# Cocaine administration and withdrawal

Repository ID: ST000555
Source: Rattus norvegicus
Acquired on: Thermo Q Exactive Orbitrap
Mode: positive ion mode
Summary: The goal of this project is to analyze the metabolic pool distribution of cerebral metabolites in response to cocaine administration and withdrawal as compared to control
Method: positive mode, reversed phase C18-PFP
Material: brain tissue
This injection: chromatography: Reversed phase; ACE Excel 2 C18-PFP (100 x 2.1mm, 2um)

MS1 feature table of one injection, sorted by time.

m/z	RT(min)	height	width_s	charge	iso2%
425.9	6.02	3.4e4	4	-	-
354.9	6.02	3.2e4	7	-	-
320.1	6.02	3.2e4	3	-	-
272.1	6.02	2.7e4	20	-	-
564.4	6.02	2.6e4	3	-	-
284.9	6.02	2.6e4	5	-	-
371.1	6.02	2.6e4	4	-	-
274.7	6.02	8.7e4	3	-	-
316.8	6.02	4.7e4	5	-	-
760.1	6.02	4.2e4	6	-	-
299.9	6.02	3.6e4	3	-	-
312.2	6.02	3.5e4	9	-	-
911.1	6.02	3.1e4	3	-	-
538.4	6.02	3.0e4	4	-	-
251.1	6.03	7.1e4	18	-	-
262.8	6.03	6.8e4	3	-	-
273.0	6.03	5.1e4	5	-	-
242.9	6.03	4.5e4	6	-	-
914.2	6.03	4.1e4	3	1	-
227.0	6.03	3.5e4	5	-	-
424.3	6.03	3.3e4	4	-	-
536.0	6.03	2.9e4	3	-	-
314.1	6.03	8.7e4	4	-	-
334.7	6.03	8.6e4	3	-	-
300.4	6.03	7.4e4	9	-	-
314.9	6.03	5.9e4	5	-	-
104.3	6.03	5.5e4	15	-	-
313.0	6.03	4.7e4	5	-	-
707.6	6.03	4.3e4	4	1	-
256.2	6.03	4.2e4	17	-	-
192.4	6.03	3.6e4	3	-	-
302.2	6.03	3.6e4	10	-	-
320.8	6.03	3.5e4	5	-	-
274.0	6.03	3.4e4	6	-	-
391.1	6.03	3.4e4	7	-	-
424.8	6.03	3.3e4	7	-	-
356.6	6.03	3.3e4	5	-	-
916.1	6.03	3.2e4	7	-	-
568.3	6.03	3.1e4	7	-	-
354.2	6.03	2.9e4	3	-	-
261.0	6.03	2.7e4	4	-	-
420.1	6.03	2.6e4	3	-	-
288.7	6.04	1.1e5	6	-	-
591.3	6.04	3.4e4	14	-	-
262.2	6.04	3.3e4	6	-	-
430.8	6.04	3.0e4	8	-	-
191.1	6.04	2.7e4	37	-	-
761.1	6.05	3.7e4	6	1	-
757.9	6.05	3.5e4	6	-	-
359.0	6.05	3.2e4	4	-	-
281.6	6.05	3.1e4	5	-	-
322.8	6.05	2.8e4	9	-	-
642.3	6.06	3.7e4	13	-	-
326.1	6.06	3.2e4	3	-	-
413.9	6.08	4.2e4	6	-	-
658.2	6.08	3.2e4	10	-	-
650.6	6.08	2.8e4	5	-	-
371.4	6.08	2.6e4	16	-	-
303.8	6.08	2.6e4	7	-	-
410.8	6.08	1.2e5	4	-	-
412.8	6.08	8.7e4	3	-	-
314.4	6.08	7.7e4	6	-	-
875.5	6.08	3.9e4	14	-	-
414.9	6.08	3.9e4	3	-	-
604.4	6.08	3.6e4	4	-	-
638.3	6.08	3.3e4	12	-	-
636.1	6.08	3.0e4	3	-	-
414.3	6.08	3.0e4	9	-	-
405.0	6.08	2.7e4	4	-	-
567.6	6.08	2.7e4	4	-	-
596.4	6.08	2.6e4	8	-	-
905.7	6.08	2.6e4	5	-	-
254.1	6.10	2.7e4	7	-	-
338.4	6.11	4.2e4	4	-	-
388.1	6.11	2.8e4	10	-	-
370.4	6.11	9.1e4	16	-	-
846.5	6.11	5.3e4	14	-	-
987.2	6.11	3.5e4	3	-	-
757.0	6.12	3.7e4	4	-	-
986.2	6.12	3.3e4	3	-	-
922.5	6.13	3.4e4	12	-	-
641.6	6.14	2.6e4	3	-	-
700.3	6.15	3.3e4	5	1	-
847.5	6.15	3.3e4	13	-	-
288.4	6.16	7.7e4	5	-	-
609.4	6.16	5.7e4	16	-	-
423.1	6.16	5.0e4	4	1	-
95.7	6.16	4.3e4	2	-	-
606.4	6.16	3.0e4	17	-	-
368.7	6.17	5.1e4	6	-	-
301.0	6.17	3.5e4	22	-	-
313.0	6.17	2.8e4	5	-	-
608.4	6.18	1.1e5	16	-	-
898.5	6.18	1.1e5	13	1	-
300.1	6.18	5.2e4	4	-	-
314.8	6.19	5.0e4	7	-	-
254.8	6.20	6.1e4	11	-	-
749.0	6.20	3.1e4	9	-	-
602.4	6.20	2.8e4	17	-	-
923.6	6.20	3.0e4	7	-	-
301.9	6.20	2.7e4	16	-	-
649.3	6.21	2.6e4	8	-	-
268.1	6.22	5.8e4	6	-	-
141.2	6.23	7.7e4	8	1	-
314.1	6.23	6.6e4	6	-	-
610.3	6.23	4.9e4	16	-	-
313.3	6.23	3.9e4	10	-	-
253.1	6.23	3.5e4	12	-	-
289.9	6.23	2.7e4	8	-	-
423.1	6.23	6.6e4	2	-	-
300.0	6.23	6.4e4	12	-	-
288.0	6.23	4.5e4	4	-	-
424.1	6.23	3.4e4	4	-	-
439.8	6.23	3.3e4	4	-	-
315.4	6.23	3.1e4	3	-	-
232.1	6.23	2.6e4	22	-	-
267.1	6.23	2.6e4	19	-	-
300.5	6.24	7.3e4	3	-	-
283.9	6.24	3.3e4	8	-	-
439.1	6.24	2.7e4	5	-	-
105.1	6.25	6.4e4	3	-	-
274.9	6.25	5.6e4	9	-	-
278.9	6.25	3.9e4	17	-	-
276.9	6.25	3.6e4	6	-	-
318.9	6.25	2.8e4	9	-	-
328.9	6.26	5.0e4	5	-	-
202.0	6.26	4.8e4	42	-	-
260.9	6.26	2.7e4	6	-	-
320.8	6.26	2.6e4	6	-	-
167.1	6.26	1.2e5	14	-	-
212.0	6.26	8.8e4	4	-	-
304.0	6.26	4.3e4	4	-	-
237.1	6.26	3.3e4	15	-	-
305.0	6.26	2.8e4	4	-	-
307.0	6.26	2.7e4	8	-	-
332.6	6.26	2.6e4	3	-	-
172.2	6.27	1.1e5	4	-	-
95.3	6.27	6.9e4	3	-	-
174.1	6.27	6.4e4	4	-	-
220.1	6.27	4.9e4	7	-	-
254.2	6.27	4.1e4	4	-	-
219.0	6.27	3.3e4	11	-	-
281.0	6.27	3.3e4	19	-	-
306.0	6.27	2.7e4	8	-	-
221.1	6.28	3.1e4	14	-	-
225.0	6.28	3.1e4	27	-	-
84.2	6.28	2.9e4	13	-	-
312.9	6.28	2.8e4	10	-	-
294.9	6.28	9.0e4	5	-	-
286.1	6.28	4.7e4	8	-	-
236.1	6.28	2.8e4	16	-	-
262.0	6.28	2.6e4	20	-	-
98.0	6.29	4.6e4	14	-	-
297.8	6.29	3.1e4	9	-	-
293.0	6.29	3.1e4	13	-	-
311.7	6.29	3.1e4	7	-	-
123.2	6.29	3.0e4	23	-	-
293.9	6.29	2.8e4	15	-	-
246.0	6.29	2.8e4	9	-	-
213.9	6.29	2.6e4	9	-	-
223.1	6.30	6.8e4	15	-	-
295.8	6.30	5.6e4	6	-	-
216.2	6.30	4.0e4	6	-	-
207.0	6.30	3.5e4	18	-	-
308.9	6.30	3.2e4	16	-	-
266.0	6.30	3.1e4	11	-	-
233.1	6.30	2.7e4	20	-	-
204.1	6.30	5.9e4	8	-	-
128.2	6.30	3.9e4	25	-	-
296.8	6.30	3.6e4	7	-	-
252.1	6.30	3.4e4	7	-	-
223.9	6.31	5.6e4	18	-	-
280.0	6.32	2.8e4	16	-	-
193.2	6.32	4.7e4	22	-	-
218.1	6.33	3.5e4	22	-	-
329.8	6.37	2.7e4	10	-	-
259.8	6.38	2.9e4	23	-	-
309.8	6.40	3.5e4	15	-	-
210.8	6.43	7.8e4	27	-	-
209.2	6.45	7.9e4	18	-	-
